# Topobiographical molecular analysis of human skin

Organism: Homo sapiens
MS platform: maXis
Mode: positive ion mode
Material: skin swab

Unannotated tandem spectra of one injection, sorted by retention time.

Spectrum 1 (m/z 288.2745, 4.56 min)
106.084	45
146.082	23
188.152	23
195.068	20
200.126	24
203.034	20
209.129	26
215.023	23
231.086	19
235.208	22
236.084	22
240.233	16
241.235	100
245.070	19
248.076	24
253.175	23
271.017	24
271.185	36
272.128	20
277.069	20
281.171	21
282.069	20
286.288	38

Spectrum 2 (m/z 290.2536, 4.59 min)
105.030	5
155.082	5
161.056	4
207.145	4
207.205	5
220.095	4
224.239	8
235.129	5
236.097	4
236.234	7
242.250	6
254.247	26
255.244	8
272.259	27
273.183	9
273.259	10
280.935	4
288.288	100

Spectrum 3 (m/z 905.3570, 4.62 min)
97.038	79
139.073	93
175.116	86
177.092	72
191.098	76
209.130	90
209.153	76
220.151	76
225.141	72
229.114	79
299.163	79
300.185	79
317.216	79
340.126	72
343.194	83
355.235	72
356.161	93
385.143	72
414.249	83
424.149	79
487.259	76
549.975	79
562.343	86
563.369	86
663.219	76
672.357	79
729.623	97
901.441	100

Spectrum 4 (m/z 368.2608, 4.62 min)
91.060	9
123.041	7
123.116	6
128.067	6
158.077	6
160.993	7
163.106	6
168.104	7
171.098	6
179.106	6
198.112	7
200.112	7
231.004	6
237.106	6
248.170	7
251.022	6
251.051	6
285.296	9
303.207	8
305.048	7
348.247	7
349.209	9
350.267	100
351.176	7
351.269	29
358.198	7
366.137	83
366.242	8

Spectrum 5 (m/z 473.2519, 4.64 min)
95.049	8
101.058	14
111.043	29
129.054	10
155.109	6
169.089	4
183.103	13
184.103	5
201.110	68
202.115	8
223.134	4
227.125	4
237.144	7
255.158	26
265.117	15
273.171	34
384.206	7
401.216	100
402.218	19
403.224	9
431.951	4
453.239	5
453.252	5
471.245	5

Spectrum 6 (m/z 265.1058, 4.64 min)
101.061	17
105.028	19
111.042	18
115.077	19
121.102	16
129.021	32
129.054	18
135.078	18
138.041	18
141.016	15
148.031	16
153.159	13
156.049	31
159.032	18
166.998	51
177.039	16
185.010	67
193.057	14
202.067	35
203.023	100
205.050	15
210.178	15
229.089	96
239.235	21
257.068	79
259.081	15
263.119	15
263.238	17

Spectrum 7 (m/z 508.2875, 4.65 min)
101.058	6
111.044	15
129.053	5
201.110	19
273.168	78
274.172	14
291.178	6
401.215	89
402.219	14
473.273	100
474.276	19
475.280	5
491.284	10

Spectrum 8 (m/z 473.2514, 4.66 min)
101.057	19
111.043	36
116.051	31
125.092	19
127.072	17
129.051	19
135.116	23
137.094	17
156.994	18
165.085	19
174.136	24
201.111	47
202.125	22
255.154	36
260.962	17
261.105	32
273.112	19
273.167	32
277.182	17
318.041	17
329.157	18
347.176	17
387.260	17
401.214	100
402.217	27
417.224	18
423.290	20
457.367	19

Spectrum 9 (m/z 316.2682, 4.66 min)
105.031	28
108.049	7
109.099	7
123.078	7
131.015	6
139.146	7
148.942	6
149.058	100
150.062	19
171.057	7
177.089	42
177.129	6
179.095	10
189.072	9
222.197	6
231.110	7
238.111	6
250.091	6
250.249	19
262.252	10
263.148	6
263.236	10
275.084	6
275.137	6
280.262	69
281.264	28
298.272	11
300.281	6

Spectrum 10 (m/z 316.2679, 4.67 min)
105.032	38
106.084	4
112.083	4
123.075	4
123.112	4
125.097	8
127.052	4
149.059	100
150.062	19
150.982	4
165.090	4
177.090	38
178.094	14
197.188	8
205.187	5
214.218	4
243.176	4
248.236	7
250.119	5
250.249	7
252.265	4
261.188	6
279.191	12
280.261	42
281.240	6
281.266	6
282.270	4
293.983	4

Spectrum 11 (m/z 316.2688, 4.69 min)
105.033	6
149.058	27
177.090	15
197.189	5
214.214	4
250.250	15
280.262	100
281.265	20
298.272	12
299.272	4

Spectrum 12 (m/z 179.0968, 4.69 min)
103.053	26
105.033	20
106.037	12
115.051	25
117.070	11
123.041	100
124.045	11
133.013	12
134.009	12
149.095	11
150.065	12
161.094	81
173.046	13
177.088	42

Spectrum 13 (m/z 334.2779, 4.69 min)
95.084	13
105.032	37
106.033	5
122.036	6
141.125	8
146.073	8
149.027	5
149.058	100
150.060	15
183.052	6
227.057	5
239.239	5
247.153	6
251.237	9
255.251	6
270.023	6
273.073	5
274.023	5
279.078	5
280.232	5
280.261	6
294.103	6
298.270	7
301.119	5
305.128	6
314.034	5
316.283	48
317.293	13

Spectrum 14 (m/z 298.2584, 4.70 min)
96.091	7
105.030	12
109.101	9
121.038	7
121.102	7
123.067	7
124.049	7
163.076	7
177.089	22
178.033	8
201.188	8
214.222	8
224.026	7
234.066	7
237.219	12
238.114	8
243.178	7
250.251	23
257.246	38
258.240	7
265.096	7
265.247	7
279.224	7
279.780	9
280.261	100
281.262	42
282.266	10
296.248	7

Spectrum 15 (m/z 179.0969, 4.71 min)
97.987	27
98.993	34
104.057	27
105.031	54
106.035	30
117.069	100
118.075	65
123.043	97
124.045	27
131.088	27
131.973	31
145.013	28
147.034	34
149.019	41
159.026	27
160.119	27
161.056	32
161.094	93
163.109	34
163.136	32
167.145	32
177.090	75

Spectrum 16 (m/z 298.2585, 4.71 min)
92.057	9
105.031	14
111.117	10
127.113	10
131.106	9
145.063	9
151.146	9
156.178	9
177.087	49
182.053	10
185.002	9
189.168	19
217.064	12
238.046	9
239.232	13
240.230	9
241.162	15
250.252	9
254.068	9
257.246	45
258.248	12
262.262	10
264.100	12
274.132	11
275.260	12
279.049	12
280.261	100
281.263	37

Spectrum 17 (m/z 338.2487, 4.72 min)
103.071	20
105.034	33
109.102	18
111.117	19
123.110	19
131.091	25
151.007	22
155.109	18
170.124	20
171.158	22
175.113	18
177.088	100
179.000	21
182.958	23
191.178	19
196.105	23
201.106	34
258.252	21
266.159	26
279.158	26
281.052	18
302.190	20
303.293	20
313.741	18
314.050	29
328.072	18
336.192	19
336.224	21

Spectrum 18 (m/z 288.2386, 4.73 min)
88.076	6
106.085	24
107.084	6
113.054	5
123.121	4
159.114	5
227.199	100
228.203	17
286.278	4

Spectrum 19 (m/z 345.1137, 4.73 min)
105.032	56
106.036	6
107.039	7
115.055	8
119.085	7
121.058	7
123.046	6
123.083	6
129.070	7
151.041	7
161.091	6
163.073	100
164.078	26
177.087	23
193.090	6
195.137	8
202.114	6
217.079	9
223.092	6
263.193	6
294.214	7
299.090	6
305.134	7
307.194	7
309.139	11
309.210	6
316.133	6
326.153	7

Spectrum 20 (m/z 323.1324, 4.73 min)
105.032	16
177.089	100
178.093	15
201.111	15
202.110	5

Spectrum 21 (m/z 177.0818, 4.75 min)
97.963	5
105.032	100
106.036	17
107.068	5
113.068	4
116.032	6
122.058	4
123.044	29
124.045	4
147.026	4
160.993	4
161.058	5
170.041	5

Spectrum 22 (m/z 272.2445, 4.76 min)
95.085	5
109.099	5
111.112	4
121.097	5
122.099	5
135.115	5
169.081	5
199.059	5
215.112	4
224.235	7
225.240	12
236.236	7
239.158	4
247.228	5
254.245	100
255.249	18
256.242	5
257.245	7
269.070	5
270.193	5

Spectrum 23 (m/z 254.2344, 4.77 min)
93.073	47
105.031	32
107.073	43
111.080	34
113.131	36
121.098	47
123.114	47
125.132	38
147.118	40
152.059	42
152.938	47
161.091	49
163.071	100
164.079	30
186.110	58
188.963	42
195.918	36
208.076	38
208.110	45
213.918	40
219.169	40
224.229	57
236.237	32
251.098	40
252.116	36

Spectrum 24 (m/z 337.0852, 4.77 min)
95.045	31
99.046	28
101.057	25
105.033	28
128.065	24
143.090	25
144.105	29
149.129	26
156.141	25
167.070	28
177.090	100
195.101	25
201.119	25
250.097	26
257.180	26
277.092	28
280.272	26
293.213	38
297.062	26
299.273	25
300.064	42
303.305	26
314.058	51
314.125	29
316.283	25
317.287	35
335.178	27
335.214	32

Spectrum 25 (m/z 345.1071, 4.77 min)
105.032	33
105.069	5
107.086	5
113.057	5
136.114	6
145.023	5
151.112	6
153.046	8
155.068	5
163.074	100
164.077	9
167.006	5
173.091	7
175.153	5
196.077	5
236.075	5
240.121	5
240.232	5
254.248	6
277.288	7
283.031	5
291.194	6
298.015	5
309.201	5
312.049	5
322.112	5
323.114	5
326.123	5

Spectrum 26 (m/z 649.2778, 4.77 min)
101.058	7
109.062	5
111.042	43
113.059	18
125.060	8
127.073	11
129.053	9
137.060	7
147.079	7
155.069	100
173.080	28
217.104	24
238.135	6
243.127	5
263.141	5
287.155	5
315.125	5
337.103	65
338.105	12
344.145	5
347.177	5
349.250	5
350.193	5
365.130	10
498.235	5
543.244	6
605.281	13
646.390	5

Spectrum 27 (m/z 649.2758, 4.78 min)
95.051	8
101.059	22
111.041	37
112.046	12
113.983	8
127.073	19
150.061	9
155.069	96
156.070	18
173.079	21
217.107	18
293.213	12
305.211	13
315.118	10
321.130	8
337.102	100
338.105	19
342.130	8
344.126	8
349.193	13
365.129	11
396.117	8
408.197	8
413.117	10
433.203	9
605.279	24
606.285	9
632.328	9

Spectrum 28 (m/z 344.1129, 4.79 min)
105.032	21
106.033	7
117.071	4
133.098	5
145.012	5
155.069	15
163.074	100
164.076	18
215.106	7
215.141	4
221.060	4
240.233	13
251.080	16
254.081	4
263.202	5
273.065	4
283.098	4
284.998	5
291.193	4
301.178	4
302.024	5
309.208	6
311.225	5
327.069	7
328.126	4

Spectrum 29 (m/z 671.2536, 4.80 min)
105.032	33
107.045	25
119.082	30
125.096	29
163.074	63
169.081	23
181.088	20
215.132	22
237.106	20
253.068	20
255.020	20
296.178	20
311.113	21
321.208	21
330.258	24
337.104	25
343.157	58
360.177	20
381.270	20
409.154	21
519.324	22
536.279	22
632.366	22
642.337	25
650.309	29
651.314	57
668.343	48
669.272	100

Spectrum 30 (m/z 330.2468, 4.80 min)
104.070	27
105.031	15
105.083	4
106.035	4
111.043	7
122.081	8
128.062	4
149.058	100
150.060	8
151.109	4
164.121	5
165.057	5
167.142	4
177.156	4
184.073	5
191.176	4
197.000	5
206.110	6
210.117	5
233.048	4
239.109	5
276.200	6
277.180	4
293.213	5
295.180	5
296.228	6
312.251	14
317.216	4

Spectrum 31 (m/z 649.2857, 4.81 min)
98.987	9
105.032	7
131.045	7
149.092	7
155.070	11
155.087	8
215.020	8
245.138	7
247.200	8
255.134	7
290.174	7
315.118	7
334.289	8
335.221	33
336.217	8
337.101	100
338.108	33
339.114	8
343.146	8
353.193	8
365.122	9
384.206	8
397.067	7
418.147	9
550.035	7
576.853	7
624.658	7
647.426	9

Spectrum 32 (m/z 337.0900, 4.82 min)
137.973	7
150.021	7
151.073	8
163.073	8
175.024	8
177.090	6
185.135	8
189.154	7
193.157	7
219.108	7
229.933	8
231.134	10
237.188	10
248.161	9
250.113	8
261.107	7
280.262	5
298.275	6
301.192	7
314.055	9
316.297	7
317.278	6
319.177	11
319.202	8
334.293	7
335.177	7
335.217	100
335.300	9

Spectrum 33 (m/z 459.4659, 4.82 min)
125.101	4
207.095	4
212.238	8
230.247	100
231.249	22
364.141	4

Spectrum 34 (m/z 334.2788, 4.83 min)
97.066	6
105.032	29
106.034	11
115.051	6
119.078	6
122.053	5
135.116	13
149.058	100
150.063	22
151.065	7
167.112	6
209.072	6
209.156	5
217.190	6
218.202	6
223.206	5
227.105	5
228.097	5
236.087	7
288.227	6
297.254	5
298.261	8
299.091	6
299.271	8
308.897	6
316.284	42
317.286	13
332.157	6

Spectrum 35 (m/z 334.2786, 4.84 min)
94.073	6
100.086	6
105.033	19
122.925	6
137.050	6
149.057	100
150.063	11
151.067	9
197.804	5
200.104	7
212.084	6
224.249	8
239.974	6
260.991	6
267.061	6
272.909	7
279.019	6
279.236	7
281.258	6
297.096	5
299.221	6
301.195	6
314.058	5
316.282	40
317.279	15
318.286	6
332.197	6
332.311	6

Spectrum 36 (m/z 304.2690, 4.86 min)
91.053	13
93.067	15
105.067	9
106.046	9
109.064	10
112.081	9
113.059	10
119.093	9
171.096	9
183.173	10
207.076	9
219.205	9
231.131	8
232.098	11
241.108	8
265.177	13
265.251	9
268.154	9
268.262	99
269.266	19
271.135	10
274.092	10
275.042	10
285.218	13
285.278	17
286.272	100
287.275	36
297.148	9

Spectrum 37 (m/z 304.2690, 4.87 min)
105.034	11
107.084	11
109.097	12
113.058	12
123.114	11
125.090	11
139.043	11
148.084	11
151.112	12
165.952	11
176.117	12
199.151	11
220.097	15
235.095	11
251.233	21
256.260	31
260.991	11
265.008	11
265.102	11
268.261	72
269.263	28
274.161	11
285.279	17
286.110	13
286.271	100
287.274	36
289.158	12
294.149	12

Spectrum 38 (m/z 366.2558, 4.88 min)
93.048	23
98.971	20
110.069	100
152.115	26
154.026	26
156.072	44
161.930	26
163.078	36
165.159	20
185.037	20
190.099	22
200.137	21
207.110	20
211.130	22
223.173	22
224.091	30
229.074	25
243.101	36
257.109	22
275.090	23
285.270	35
307.141	22
320.265	20
347.213	22
348.261	24
349.152	20
349.218	23
364.182	23

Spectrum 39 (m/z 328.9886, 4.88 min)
98.983	42
105.034	18
149.059	100
149.146	10
155.107	11
174.989	18
176.986	8
177.134	10
177.990	9
189.026	7
191.180	9
194.089	8
205.053	8
228.217	8
246.182	10
251.063	8
262.259	11
264.264	18
266.149	8
275.196	12
277.214	13
280.145	9
285.277	21
286.280	10
292.262	8
294.276	79
295.280	28
327.276	8

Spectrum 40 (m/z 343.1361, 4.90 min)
105.033	42
112.994	4
116.051	5
126.095	6
127.110	4
133.097	4
147.118	6
150.987	4
156.074	4
163.073	100
163.116	6
164.077	25
177.132	4
193.093	4
207.216	4
215.030	5
225.087	4
225.149	5
240.228	4
250.996	5
269.171	5
277.135	5
282.022	4
286.251	5
289.064	4
289.185	6
341.229	5
341.256	6

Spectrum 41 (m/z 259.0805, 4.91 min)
103.070	44
111.037	47
113.057	42
115.072	47
117.092	42
123.119	64
126.063	42
145.119	42
149.132	42
165.075	51
174.126	56
182.123	49
183.031	58
189.029	49
195.218	44
199.081	47
201.182	47
208.179	42
209.153	67
215.202	51
222.185	56
227.260	56
233.106	56
237.099	51
243.119	100
243.228	44
249.038	49
257.244	44

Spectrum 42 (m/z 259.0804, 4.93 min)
97.064	25
101.057	20
113.057	38
117.092	29
123.077	40
123.123	25
125.100	33
128.078	22
129.124	26
141.089	37
145.085	30
150.128	23
151.113	23
163.077	38
164.076	26
167.148	32
176.067	38
207.063	22
207.173	25
209.006	22
209.055	29
217.076	22
217.120	25
225.176	25
233.209	22
243.122	23
257.242	100
257.301	25

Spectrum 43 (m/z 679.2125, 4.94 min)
95.084	5
134.041	5
143.066	5
149.056	5
163.077	9
177.089	5
185.107	6
193.129	5
210.065	6
215.147	5
225.072	6
337.101	67
337.195	7
338.107	10
339.114	6
343.083	5
350.168	5
365.134	100
366.137	37
366.204	5
367.141	6
386.235	5
392.662	5
424.251	5
433.121	5
450.298	5
573.215	5
593.474	5

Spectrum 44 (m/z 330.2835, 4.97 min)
105.032	10
149.058	70
150.063	6
211.203	6
228.228	7
264.266	11
277.210	5
277.246	9
292.263	5
294.277	100
295.281	25
312.289	10

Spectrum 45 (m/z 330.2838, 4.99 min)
95.086	6
105.033	37
149.024	5
149.059	100
150.061	5
177.161	5
189.107	5
190.006	5
196.177	5
197.955	5
213.116	5
239.180	5
251.199	5
259.199	5
262.265	5
264.267	6
273.017	5
278.259	6
279.231	5
283.289	5
293.216	7
294.278	18
295.199	6
295.283	5
312.035	6
312.289	9
313.283	5
328.202	8

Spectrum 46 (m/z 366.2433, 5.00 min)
99.080	15
105.030	14
112.039	13
127.988	15
130.045	15
152.102	11
170.078	15
173.135	13
177.121	13
210.111	13
212.133	14
213.122	17
217.190	13
229.080	13
243.101	11
250.160	19
272.137	18
276.120	16
304.260	13
318.073	17
324.119	15
348.252	100
349.131	13
349.256	26
355.197	14

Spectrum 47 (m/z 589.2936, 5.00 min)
125.095	10
153.085	9
171.100	11
213.109	35
227.125	54
239.164	9
279.145	9
337.104	14
365.189	10
379.194	9
382.739	8
383.205	63
384.208	31
394.098	9
397.218	23
401.216	100
402.219	22
403.221	10
415.229	68
416.232	9
417.240	9
535.287	22
536.286	10
553.303	53
554.302	24
555.306	10
571.311	68
572.314	18

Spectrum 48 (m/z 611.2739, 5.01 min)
125.099	53
127.108	56
129.068	60
149.058	53
155.109	53
161.134	56
163.075	53
177.092	63
205.157	56
227.126	53
231.092	53
265.145	63
268.151	58
280.252	53
283.149	81
299.132	60
320.158	58
330.124	58
333.096	58
337.098	58
348.143	53
365.137	100
384.214	74
412.341	60
435.081	77
471.791	56
472.690	60
608.307	88

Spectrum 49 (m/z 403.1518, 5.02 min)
111.081	43
122.064	37
125.094	78
130.163	57
143.071	44
163.074	100
167.001	39
179.098	39
196.002	37
200.087	43
211.127	44
221.187	39
233.149	43
234.138	52
235.175	54
239.143	44
240.115	54
241.154	67
251.120	44
278.219	39
296.103	41
315.197	41
319.177	46
355.096	39
358.081	43
366.143	39
401.196	41
401.233	78

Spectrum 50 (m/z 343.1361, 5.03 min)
104.069	7
105.033	31
106.035	9
127.110	5
130.077	5
141.021	5
157.012	5
163.073	100
164.079	13
164.154	4
191.065	5
211.121	5
212.110	5
213.052	4
226.135	5
227.060	5
240.232	5
243.085	4
259.968	4
273.135	4
285.153	6
287.198	5
317.113	6
326.066	6
326.727	5
327.072	4
327.284	5
328.079	5

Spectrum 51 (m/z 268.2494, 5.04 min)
110.107	42
123.114	58
131.089	39
137.025	35
138.977	32
141.125	35
152.152	35
153.014	31
157.915	31
167.106	37
168.077	37
171.114	42
173.007	31
177.082	34
181.153	31
191.189	31
197.187	32
201.089	40
215.147	40
219.058	35
229.216	60
233.194	40
238.246	73
242.097	40
250.253	100
251.193	71
251.262	35
251.296	32
